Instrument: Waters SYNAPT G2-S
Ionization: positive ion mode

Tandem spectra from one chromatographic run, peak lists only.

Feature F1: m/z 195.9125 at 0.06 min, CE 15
(178.8485, 1000)
(166.0591, 902)
(154.9410, 634)
(157.9609, 634)
(167.8761, 561)
(186.1141, 505)
(171.1236, 488)
(119.0799, 463)
(170.8960, 463)
(113.9635, 433)
(174.9737, 390)
(173.0317, 366)

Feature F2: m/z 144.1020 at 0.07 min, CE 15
(144.1049, 1000)
(126.1316, 337)
(103.9577, 193)
(123.9187, 169)

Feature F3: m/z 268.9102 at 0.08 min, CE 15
(212.8712, 1000)
(194.1304, 649)
(132.9038, 589)
(192.8710, 562)
(222.0437, 562)
(210.8797, 544)
(264.8019, 544)
(187.9982, 491)
(134.9119, 456)
(178.9085, 456)
(167.9207, 386)
(216.9439, 316)
(158.0434, 298)
(238.2321, 263)
(198.9322, 246)

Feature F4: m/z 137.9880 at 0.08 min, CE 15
(135.7762, 1000)

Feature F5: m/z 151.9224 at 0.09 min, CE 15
(113.9648, 1000)

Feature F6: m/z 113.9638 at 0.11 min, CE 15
(108.5971, 1000)
(106.9061, 521)

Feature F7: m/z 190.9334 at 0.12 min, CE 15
(132.9021, 1000)
(101.9200, 677)
(123.9549, 543)
(108.0536, 457)
(165.0703, 457)
(102.0300, 427)

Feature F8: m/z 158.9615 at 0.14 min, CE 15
(103.0074, 1000)
(129.0673, 395)

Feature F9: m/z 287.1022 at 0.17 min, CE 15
(209.8741, 1000)
(154.8983, 291)
(278.1005, 212)
(192.8739, 207)
(254.0478, 202)
(218.1255, 177)
(251.9008, 172)
(171.8891, 148)
(228.8921, 146)
(157.9036, 143)
(211.8683, 143)
(227.8718, 138)
(100.9221, 133)
(279.8158, 133)
(132.9038, 132)
(242.1294, 123)
(146.8433, 118)
(198.9315, 118)
(113.9498, 113)
(211.8764, 113)
(153.1546, 108)
(215.2693, 108)
(227.8841, 108)
(147.9112, 99)
(150.9435, 99)
(228.8826, 98)
(242.0721, 94)
(144.1005, 89)
(255.8801, 89)
(201.8897, 84)
(250.9026, 84)
(265.0117, 84)
(265.8649, 84)
(150.9112, 83)
(101.9388, 79)
(115.1562, 74)

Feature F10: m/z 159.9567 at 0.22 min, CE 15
(117.9316, 1000)
(128.0633, 876)

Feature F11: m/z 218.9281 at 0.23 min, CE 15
(178.9143, 1000)
(132.9029, 875)
(168.9246, 781)
(169.9342, 750)
(136.0222, 625)
(140.9300, 594)
(136.9315, 531)

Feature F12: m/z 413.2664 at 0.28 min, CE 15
(249.8354, 1000)
(367.3608, 614)
(300.2965, 601)
(348.7844, 531)
(204.2118, 475)
(278.9163, 447)
(293.8276, 433)
(357.8427, 433)
(167.0347, 363)
(264.8957, 335)
(336.8784, 335)
(413.2648, 319)
(271.7996, 307)
(337.6690, 307)
(231.1530, 279)
(267.8469, 279)
(249.2936, 265)
(264.7987, 265)
(242.8662, 251)
(249.8464, 209)
(300.8666, 209)
(327.9146, 209)
(372.1191, 209)

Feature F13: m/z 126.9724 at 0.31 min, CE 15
(126.2745, 1000)

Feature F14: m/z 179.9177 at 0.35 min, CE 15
(138.9670, 1000)
(109.0292, 827)
(137.1147, 308)
(138.9127, 308)

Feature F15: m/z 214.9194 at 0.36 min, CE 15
(136.9308, 1000)
(115.9767, 537)
(151.9250, 500)
(113.9519, 385)
(133.9131, 278)

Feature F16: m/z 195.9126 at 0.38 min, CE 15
(165.0708, 1000)
(139.1736, 951)
(181.1092, 805)
(138.9500, 780)
(135.0642, 610)
(118.9182, 439)
(118.9230, 390)
(120.1345, 366)
(124.8935, 366)
(130.9373, 366)

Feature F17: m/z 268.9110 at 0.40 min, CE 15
(219.9480, 1000)
(211.9289, 869)
(149.9033, 605)
(187.8770, 605)
(152.0288, 526)
(133.9126, 447)
(138.1161, 447)
(212.8712, 447)
(156.8907, 421)
(179.9215, 421)
(142.8690, 395)
(150.9421, 368)

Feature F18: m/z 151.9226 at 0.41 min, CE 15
(136.0883, 1000)

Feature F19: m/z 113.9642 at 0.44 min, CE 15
(101.8420, 1000)
(110.6148, 756)
(100.1188, 553)
(102.4281, 439)

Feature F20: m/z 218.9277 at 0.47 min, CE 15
(128.0633, 1000)
(140.0489, 714)
(188.0313, 612)
(136.9197, 611)
(120.9523, 469)
(100.9313, 347)

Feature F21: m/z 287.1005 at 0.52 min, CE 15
(209.8720, 1000)
(225.7635, 524)
(210.8785, 448)
(209.8785, 403)
(210.7661, 380)
(227.8827, 365)
(144.1058, 304)
(208.8883, 304)
(157.8985, 289)
(267.1487, 281)
(132.9053, 250)
(181.1431, 250)
(129.9049, 243)
(192.8711, 197)
(173.8540, 190)
(113.9076, 182)
(128.9278, 182)
(250.8960, 175)
(268.9150, 159)
(208.9051, 144)
(279.8597, 144)
(231.1847, 137)
(209.8629, 135)
(270.0728, 129)
(212.8607, 122)
(228.8838, 114)
(236.8392, 114)
(255.1844, 114)
(213.8056, 106)

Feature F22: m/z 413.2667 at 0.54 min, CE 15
(256.8521, 1000)
(385.7201, 400)
(249.8385, 383)
(303.7981, 383)
(302.2990, 304)
(413.2663, 304)
(240.8592, 296)
(355.7580, 278)
(290.7867, 226)
(297.3473, 226)
(293.8283, 217)
(144.0838, 200)
(249.8176, 200)
(266.8383, 200)
(334.7812, 200)
(200.1183, 183)
(242.8033, 174)
(267.8456, 174)
(331.3654, 174)
(258.8445, 174)
(339.8300, 165)
(259.8459, 156)
(337.8753, 156)
(140.9399, 130)
(205.8655, 130)
(280.2292, 130)
(311.8355, 130)
(369.7285, 130)
(263.8315, 122)

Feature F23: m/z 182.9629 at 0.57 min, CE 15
(126.9715, 1000)
(140.9189, 859)
(102.9761, 593)
(153.0911, 543)
(109.9633, 457)
(142.0743, 420)
(169.8060, 407)
(158.9272, 383)
(139.0454, 358)
(127.9718, 357)
(156.1033, 333)
(136.9758, 321)
(150.0078, 283)
(133.0452, 247)
(114.9488, 210)
(144.8998, 198)
(100.9097, 193)
(144.9817, 185)
(142.0694, 122)
(140.9125, 117)

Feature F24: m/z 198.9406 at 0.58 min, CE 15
(109.9632, 1000)
(182.9633, 798)
(108.9603, 734)
(110.9601, 649)
(126.9740, 638)
(140.9194, 575)
(138.0422, 489)
(181.0366, 468)
(123.0292, 404)
(178.0517, 404)
(112.9236, 330)
(160.0395, 330)
(139.9461, 309)
(110.0449, 298)
(114.9541, 287)
(127.9768, 266)
(139.9768, 266)
(114.9709, 245)
(144.9808, 245)
(159.9362, 234)
(138.9603, 213)
(196.8736, 213)
(120.9484, 202)
(102.9427, 160)
(124.9394, 160)
(138.9758, 160)
(158.9290, 160)
(130.9308, 149)

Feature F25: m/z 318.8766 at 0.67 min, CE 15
(202.8859, 1000)
(164.9327, 507)
(186.9108, 480)
(112.8971, 196)
(200.0416, 178)
(202.2578, 178)
(196.8792, 168)
(304.8344, 146)
(196.8712, 134)
(188.8345, 132)
(180.9005, 110)
(214.8567, 109)
(218.8633, 103)
(198.8722, 101)
(264.8495, 87)
(283.9940, 78)
(180.9064, 75)
(257.9874, 73)
(262.8420, 73)
(141.0671, 69)
(260.8690, 69)
(266.8723, 69)
(141.0044, 64)
(196.0697, 64)
(218.8552, 57)

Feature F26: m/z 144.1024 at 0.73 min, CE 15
(144.1027, 1000)
(102.0558, 23)

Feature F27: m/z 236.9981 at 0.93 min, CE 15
(212.2122, 1000)
(151.9603, 941)
(196.1111, 941)
(136.0378, 794)
(134.0597, 706)
(211.0112, 706)
(147.0010, 676)
(192.0524, 676)
(181.1534, 673)
(184.0112, 647)
(123.0697, 618)
(178.1012, 618)
(120.0429, 588)
(206.0956, 588)
(171.0126, 585)
(115.9954, 582)
(156.9019, 559)
(191.0696, 559)
(193.0418, 559)
(113.0063, 527)
(113.0023, 517)
(125.0791, 500)
(168.0769, 500)
(201.1129, 500)
(147.0916, 471)
(190.0480, 471)
(100.1114, 441)
(107.1239, 441)
(110.0619, 441)
(121.0801, 441)
(133.8924, 441)
(136.9836, 441)
(165.0662, 441)
(119.0588, 412)
(141.1004, 412)

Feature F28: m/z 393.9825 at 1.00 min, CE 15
(201.9589, 1000)
(129.9733, 862)
(101.9766, 775)
(201.9546, 757)
(353.0885, 673)
(131.9510, 587)
(202.0501, 474)
(325.0624, 427)
(220.1137, 423)
(243.0367, 417)
(200.1238, 407)
(202.9614, 398)
(111.9631, 377)
(182.9900, 370)
(157.9675, 351)
(216.0885, 322)
(378.1368, 322)
(120.0674, 313)
(131.9407, 313)
(144.1023, 313)
(143.0268, 303)
(247.0147, 303)
(313.2236, 303)
(111.9592, 296)
(113.9752, 294)
(199.0840, 294)
(188.0307, 284)
(363.3291, 275)
(255.7384, 265)
(174.9651, 265)
(115.9568, 256)
(352.1519, 246)
(379.8427, 246)
(155.9531, 227)
(211.9740, 227)
(269.1205, 227)

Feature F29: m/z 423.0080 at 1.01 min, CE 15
(124.9918, 1000)
(126.9701, 273)
(140.9863, 193)
(168.9803, 189)
(150.9715, 153)
(183.0766, 99)
(306.1111, 96)
(186.9927, 94)
(136.9293, 90)
(310.9439, 90)
(122.9730, 81)
(193.0248, 81)
(204.1287, 79)
(230.9811, 75)
(122.9771, 73)
(212.0029, 71)
(169.9822, 66)
(340.8009, 66)
(404.9991, 66)
(120.0123, 64)
(251.1018, 64)
(158.0824, 63)
(161.9957, 62)
(214.0254, 62)
(311.0825, 60)
(251.0270, 58)
(160.9366, 56)
(206.9797, 56)
(258.8197, 56)
(126.9652, 53)
(113.0349, 52)
(116.9892, 52)
(213.1183, 52)
(292.0881, 51)
(415.2575, 51)
(164.9215, 49)

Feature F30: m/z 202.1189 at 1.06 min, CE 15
(202.1209, 1000)
(128.0724, 715)
(120.9533, 667)
(150.1616, 667)
(110.0592, 650)
(146.8362, 634)
(177.0698, 537)
(104.9430, 488)
(117.0689, 471)
(146.9373, 437)
(158.1319, 423)
(163.9998, 374)
(112.0237, 358)
(146.0570, 358)
(146.0801, 358)
(184.1142, 358)
(174.1229, 341)
(130.0654, 276)
(142.0649, 276)
(156.0790, 276)
(126.0015, 260)
(127.0907, 259)
(112.9524, 244)
(147.0543, 244)
(160.0749, 244)
(141.1056, 228)
(144.1044, 228)

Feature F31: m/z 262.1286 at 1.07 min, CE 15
(262.1315, 1000)
(136.0789, 583)
(101.0218, 456)
(114.0685, 370)
(136.0751, 364)
(126.0554, 353)
(186.0443, 353)
(144.1045, 327)
(197.0985, 327)
(180.9857, 275)
(198.9834, 267)
(139.9538, 241)
(149.0830, 241)
(259.7380, 241)
(108.0531, 232)
(175.0861, 232)
(121.9812, 224)
(185.0160, 215)
(197.0391, 207)
(135.0710, 198)
(145.0766, 189)
(166.0702, 189)
(176.0074, 189)
(226.1118, 189)
(245.9549, 189)
(144.0733, 181)
(167.9880, 181)
(198.1054, 181)
(243.0078, 172)
(153.0272, 163)
(218.9830, 163)
(150.0586, 163)
(119.0517, 159)
(158.9341, 155)
(191.0450, 155)
(164.9201, 153)

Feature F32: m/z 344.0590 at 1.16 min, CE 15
(152.0560, 1000)
(136.9906, 354)
(135.0296, 333)
(215.0186, 252)
(134.8979, 246)
(108.0306, 212)
(152.0076, 180)
(318.1183, 160)
(195.0858, 149)
(136.0618, 142)
(154.9424, 142)
(107.0375, 135)
(141.9607, 132)
(265.0202, 128)
(111.0408, 125)
(136.9330, 125)
(155.9954, 125)
(227.9830, 115)
(103.0195, 111)
(163.0540, 111)
(190.9971, 104)
(260.9831, 104)
(130.0494, 104)
(243.1276, 101)
(225.0662, 97)
(111.9634, 92)
(212.0401, 90)
(231.9244, 90)
(207.9957, 90)
(163.0981, 83)
(183.0056, 83)
(180.9566, 80)
(159.0677, 79)
(182.9935, 76)
(195.0770, 76)
(230.9071, 76)

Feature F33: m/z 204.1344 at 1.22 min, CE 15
(117.0695, 1000)
(128.0657, 706)
(161.9801, 490)
(148.0784, 451)
(166.9414, 448)
(106.9991, 445)
(119.1292, 431)
(122.0608, 431)
(128.0514, 392)
(160.1147, 392)
(131.0683, 353)
(148.9202, 348)
(129.0792, 333)
(130.0644, 333)
(100.0208, 294)
(161.1851, 294)
(183.0630, 274)

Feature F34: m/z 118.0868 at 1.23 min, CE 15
(107.0761, 1000)
(118.0857, 604)
(106.0641, 377)

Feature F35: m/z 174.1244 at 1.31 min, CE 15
(130.0652, 1000)
(133.0499, 742)
(130.1218, 500)
(118.9192, 470)
(103.0572, 455)
(121.0296, 455)
(140.9406, 439)
(104.0515, 424)
(144.0846, 344)
(132.0453, 333)
(129.0570, 318)
(129.9223, 227)

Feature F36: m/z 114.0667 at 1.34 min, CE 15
(108.5738, 1000)

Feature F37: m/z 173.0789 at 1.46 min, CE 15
(136.8287, 1000)
(130.0633, 800)
(117.0446, 725)
(170.0325, 663)
(164.0197, 625)
(128.0508, 450)
(133.0747, 438)
(102.8752, 413)
(131.0628, 362)
(100.9337, 350)
(140.1259, 300)
(146.0599, 288)
(168.9651, 275)
(132.0435, 262)
(103.0547, 238)
(131.9273, 238)
(170.1706, 238)
(117.0008, 200)
(127.0535, 196)
(100.9962, 188)
(130.0698, 188)
(131.0681, 163)

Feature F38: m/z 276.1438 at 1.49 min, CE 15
(201.0443, 1000)
(276.1463, 965)
(201.0496, 607)
(144.1012, 399)
(156.9030, 325)
(198.0394, 271)
(260.0977, 259)
(202.0526, 205)
(149.1102, 196)
(149.0697, 175)
(148.0092, 167)
(238.0420, 159)
(144.1057, 148)
(112.0420, 142)
(174.1105, 138)
(165.0942, 134)
(233.0555, 134)
(146.0590, 129)
(217.0725, 121)
(166.0827, 117)
(189.9560, 117)
(133.9135, 108)
(134.0598, 104)
(138.0652, 100)
(221.9687, 100)
(107.9867, 96)
(201.9629, 96)
(117.0475, 94)
(101.0094, 92)
(149.0226, 92)
(156.1695, 92)
(168.9270, 92)
(129.0767, 83)
(183.9942, 82)
(112.9936, 79)
(141.0180, 79)

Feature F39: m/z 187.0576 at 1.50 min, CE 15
(160.0532, 1000)
(130.0534, 765)
(170.0280, 735)
(115.0572, 706)
(152.0140, 647)
(125.9941, 618)
(141.0653, 583)
(166.0024, 580)
(144.0689, 559)
(123.0549, 441)
(144.1388, 441)

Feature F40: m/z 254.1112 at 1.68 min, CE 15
(195.1142, 1000)
(167.1175, 783)
(134.0595, 374)
(108.0440, 350)
(131.0283, 316)
(183.0543, 292)
(139.9550, 204)
(118.9215, 180)
(197.1192, 175)
(123.1038, 174)
(121.9957, 170)
(150.0125, 165)
(100.0780, 160)
(152.0679, 151)
(195.9463, 146)
(197.0822, 146)
(202.0966, 146)
(196.8965, 141)
(210.1156, 141)
(178.9048, 136)
(195.0503, 131)
(145.1097, 126)
(159.0925, 126)
(163.0962, 126)
(164.0708, 117)
(179.9516, 117)
(177.0557, 117)
(133.9135, 115)
(125.0707, 112)
(118.0642, 107)
(196.0009, 107)
(181.0973, 102)
(232.0417, 102)
(147.0556, 97)
(191.9954, 97)
(115.0321, 92)
